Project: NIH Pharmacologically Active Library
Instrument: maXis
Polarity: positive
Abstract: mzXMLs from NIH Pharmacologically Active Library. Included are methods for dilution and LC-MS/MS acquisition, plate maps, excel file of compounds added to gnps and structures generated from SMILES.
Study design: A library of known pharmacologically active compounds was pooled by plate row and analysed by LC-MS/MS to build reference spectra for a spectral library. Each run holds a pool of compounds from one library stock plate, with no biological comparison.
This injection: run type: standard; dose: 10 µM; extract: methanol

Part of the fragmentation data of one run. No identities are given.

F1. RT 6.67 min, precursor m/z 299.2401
25-100%	95.088,105.070,109.101,119.087,131.087,133.103,144.099,147.118,149.134,155.089,159.117,161.135,173.131,183.118,187.151,211.148,225.160,281.226

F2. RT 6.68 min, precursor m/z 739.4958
5-25%	185.138,187.149,231.095,273.031,281.224,282.230,282.256,299.237,320.717,339.231,383.238,400.245,419.744,737.496
25-100%	321.223,381.240,382.243,399.251

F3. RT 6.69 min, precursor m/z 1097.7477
5-25%	321.221,383.242,400.252
25-100%	381.241,382.244,399.249

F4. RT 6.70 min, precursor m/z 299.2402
25-100%	91.056,105.070,107.089,117.068,119.086,121.106,129.071,130.078,131.085,133.102,145.100,149.131,155.083,157.100,159.118,161.133,171.120,199.148

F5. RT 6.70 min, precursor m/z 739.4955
5-25%	147.121,149.141,173.136,223.218,275.804,281.226,282.230,303.136,321.222,339.231,400.253,401.228,452.825,480.488,737.507
25-100%	381.239,382.240,399.246

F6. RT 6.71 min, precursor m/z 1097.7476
5-25%	128.955,134.979,214.903,299.264,302.149,321.223,348.901,383.258,452.118,545.071,601.968,604.775,622.712,654.628,804.466
25-100%	381.234,382.244,399.243

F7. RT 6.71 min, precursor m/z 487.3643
5-25%	123.121,171.084,174.090,174.979,196.948,242.881,251.145,264.185,264.865,281.227,287.760,321.669,364.150,365.169,383.084,385.726,477.230
25-100%	487.360

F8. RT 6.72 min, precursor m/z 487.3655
5-25%	109.100,140.147,154.962,165.090,193.165,196.968,305.111,311.935,316.195,340.895,345.415,350.285,383.158,408.263,437.402,455.263,464.083
25-100%	487.360

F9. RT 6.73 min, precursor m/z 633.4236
5-25%	181.084,184.899,185.888,265.065,285.022,286.044,297.191,321.862,573.383,597.581,631.377
25-100%	186.912,239.136,250.177,291.238,294.873,599.875,633.414

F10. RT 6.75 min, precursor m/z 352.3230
25-100%	69.931,101.045,105.063,107.086,109.103,119.087,139.105,141.867,152.979,155.145,159.122,169.160,185.007,196.172,237.173,285.170,289.166,325.040

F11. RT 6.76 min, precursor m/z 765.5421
25-100%	129.992,210.973,236.928,274.206,286.172,288.933,291.214,303.184,349.798,357.192,374.306,376.243,417.150,477.465,485.378,545.759,643.599,661.454

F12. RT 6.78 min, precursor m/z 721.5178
25-100%	133.083,148.927,185.885,319.873,327.939,370.773,387.224,391.154,424.832,432.777,457.989,466.780,523.068,525.277,589.924,645.519,706.149,707.435

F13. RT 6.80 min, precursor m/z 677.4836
0-5%	343.938,357.136,361.410,376.398,518.395,640.957,656.453
5-25%	177.108,226.951,311.282,345.227,389.268,415.336,481.187,501.925,580.032,673.879
25-100%	677.477

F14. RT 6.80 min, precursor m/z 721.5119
5-25%	171.099,260.915,309.136,314.002,333.219,337.414,373.280,406.869,411.055,438.840,481.313,525.301,621.377,651.739,691.429,701.087,701.329
25-100%	721.502

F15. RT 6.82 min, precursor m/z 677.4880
0-5%	135.004,162.967,175.016,189.017,295.770,311.131,315.156,326.891,337.198,377.062,392.132,407.086,601.881,636.937
5-25%	135.120,247.299,588.803
25-100%	677.480

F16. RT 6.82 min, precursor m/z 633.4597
5-25%	122.099,141.070,240.962,289.153,335.997,341.675,341.819,347.216,371.146,374.308,392.893,406.243,436.387,439.236,561.404,590.456,631.084
25-100%	633.454

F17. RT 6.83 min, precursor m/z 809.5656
25-100%	158.969,252.870,264.962,270.050,284.864,311.257,395.778,397.165,402.026,416.842,482.283,485.032,504.904,509.165,524.025,527.151,623.005,738.986

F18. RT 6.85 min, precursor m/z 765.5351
5-25%	134.998,307.881,380.230,400.778,401.205,405.281,424.980,426.795,458.833,490.169,496.810,550.078,606.921,674.272,684.851,721.415,762.966
25-100%	765.531

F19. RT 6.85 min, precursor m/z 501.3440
25-100%	95.082,167.946,184.886,190.151,195.098,243.828,259.829,268.939,276.992,298.862,329.299,349.043,354.744,398.276,429.294,456.347,471.837,499.293

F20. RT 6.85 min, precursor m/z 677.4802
25-100%	70.963,161.099,184.899,252.880,267.990,269.860,309.126,311.134,312.786,365.161,390.836,392.762,392.888,450.853,485.181,617.394,627.858,654.114

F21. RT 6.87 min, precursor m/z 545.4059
5-25%	101.061,134.090,185.902,221.094,301.002,301.154,307.968,318.106,349.180,390.179,394.713,397.954,405.193,415.193,446.801,501.251,542.541
25-100%	545.399

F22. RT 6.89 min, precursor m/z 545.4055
0-5%	150.935,156.913,192.011,287.234,321.105,351.176,462.002,538.225
5-25%	147.162,178.123,305.212,323.192,349.173,360.831,454.834,515.598,519.420
25-100%	545.400

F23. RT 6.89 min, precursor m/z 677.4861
0-5%	242.844,278.172,300.043,326.405,342.231,344.181,403.904
5-25%	224.111,242.184,310.180,311.288,327.204,346.178,415.274,429.241,674.292,675.443
25-100%	677.481

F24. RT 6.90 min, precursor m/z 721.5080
5-25%	164.936,232.137,378.296,413.921,444.520,446.725,465.976,487.318,719.525
25-100%	92.082,113.948,132.984,184.888,339.783,414.350,574.318,636.434,721.510

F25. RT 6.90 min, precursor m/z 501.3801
5-25%	132.993,183.085,184.131,214.885,251.988,257.180,273.100,323.256,383.279,407.717,414.918,441.299,456.325,457.431,467.304,498.359,499.404
25-100%	501.376

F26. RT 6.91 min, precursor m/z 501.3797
0-5%	251.158,270.279,305.167,314.842,336.193,348.344,413.249,456.342,496.522
5-25%	136.112,167.111,171.084,194.981,215.055,333.096,395.211,465.731
25-100%	501.377

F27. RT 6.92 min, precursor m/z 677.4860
5-25%	215.022,235.179,261.130,276.052,335.799,386.919,401.240,424.319,426.248,437.244,459.033,463.869,489.768,492.799,494.307,534.570,620.385
25-100%	677.477

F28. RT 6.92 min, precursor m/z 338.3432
5-25%	95.072,107.084,109.000,116.051,148.071,149.088,151.090,160.814,165.105,197.105,206.128,225.134,228.137,269.112,295.140
25-100%	150.091,224.128,336.255

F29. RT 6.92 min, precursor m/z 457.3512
5-25%	127.149,137.056,161.987,202.894,240.860,253.041,255.062,282.946,300.346,300.750,314.206,341.326,354.125,383.150,416.841,427.515,430.801
25-100%	457.350

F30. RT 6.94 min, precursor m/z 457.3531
5-25%	50.051,120.088,143.079,145.098,177.129,197.090,202.152,205.879,231.080,236.148,250.177,262.125,287.817,310.169,313.205,385.237,389.236
25-100%	457.352
